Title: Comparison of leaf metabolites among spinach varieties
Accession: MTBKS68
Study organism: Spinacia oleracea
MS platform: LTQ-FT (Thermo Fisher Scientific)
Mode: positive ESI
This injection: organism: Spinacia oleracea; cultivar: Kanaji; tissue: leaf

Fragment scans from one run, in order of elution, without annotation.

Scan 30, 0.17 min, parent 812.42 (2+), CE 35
LARGE: 666.50	680.30	681.11	736.72	737.68	738.44	789.40	794.93	1166.47	1167.50
SMALL: 308.16	667.41	681.91	723.16	723.95	728.55	781.12	794.21	803.03	995.53	1066.51	1067.46	1068.59	1164.68	1165.54	1222.55	1223.54	1224.55

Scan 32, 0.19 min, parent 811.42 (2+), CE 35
LARGE: 666.22	679.77	680.45	736.88	788.50	1165.48
SMALL: 308.16	539.47	666.95	681.29	722.48	723.13	727.88	728.53	737.98	793.62	794.46	801.74	994.37	995.44	1065.45	1066.44	1067.40	1164.49	1166.61	1221.59	1222.53	1223.53

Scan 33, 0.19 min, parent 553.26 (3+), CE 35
LARGE: 425.74	426.47	451.71	456.87	460.49	466.39	468.17	528.18	529.52	532.20	533.46	538.49	541.62	542.37	575.38	621.95	623.09	630.62	631.94	676.53	677.45	681.65	690.28	691.07	701.59	724.50	733.24	746.78

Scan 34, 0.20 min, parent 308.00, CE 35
LARGE: 202.09	244.05	245.12	265.93	280.00
SMALL: 175.02	180.14	208.12	209.14	216.12	223.12	238.06

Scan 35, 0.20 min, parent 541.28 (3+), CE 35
LARGE: 491.32	509.63	736.51
SMALL: 404.77	453.97	456.20	474.87	481.85	483.62	497.82	525.50	529.42	582.81	626.09	680.02	737.43	808.40	1065.29

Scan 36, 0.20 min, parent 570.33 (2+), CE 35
LARGE: 541.49
SMALL: 408.26	440.32	449.06	482.76	483.37	491.77	492.43	506.04	539.54	561.33	561.93	872.31

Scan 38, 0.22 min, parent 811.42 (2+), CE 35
LARGE: 666.15	680.09	680.84	722.99	736.33	736.95	788.19	1164.46	1165.50
SMALL: 308.16	439.15	456.23	666.93	722.34	727.68	728.38	737.90	789.00	793.11	793.97	801.68	994.39	995.33	1065.37	1066.39	1166.54	1221.58	1222.51

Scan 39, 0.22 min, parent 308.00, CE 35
LARGE: 202.05	209.23	244.06	245.17	265.90	280.01
SMALL: 166.20	175.10	180.10	208.10	216.05	222.92	238.04	240.08

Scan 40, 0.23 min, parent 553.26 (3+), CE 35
LARGE: 417.33	425.80	451.24	457.17	467.71	481.52	490.90	504.30	527.56	529.39	533.45	538.37	541.30	542.23	547.42	575.42	583.19	621.89	630.37	631.73	632.48	676.54	681.52	690.54	691.41	701.49	733.08	734.07

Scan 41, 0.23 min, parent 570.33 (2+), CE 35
LARGE: 541.47	561.50
SMALL: 408.20	408.92	440.16	449.08	458.04	482.99	491.78	505.97	539.30	539.98	548.56	872.40

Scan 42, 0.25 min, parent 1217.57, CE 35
LARGE: 781.14	782.69	1005.31

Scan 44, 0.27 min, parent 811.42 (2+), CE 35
LARGE: 666.19	680.18	680.98	722.73	736.70	737.46	788.40	1164.50	1165.49
SMALL: 308.20	439.21	555.39	666.82	671.21	723.49	727.74	728.52	793.23	793.99	801.75	994.51	995.46	1065.46	1066.52	1166.52	1221.51	1222.51	1223.50
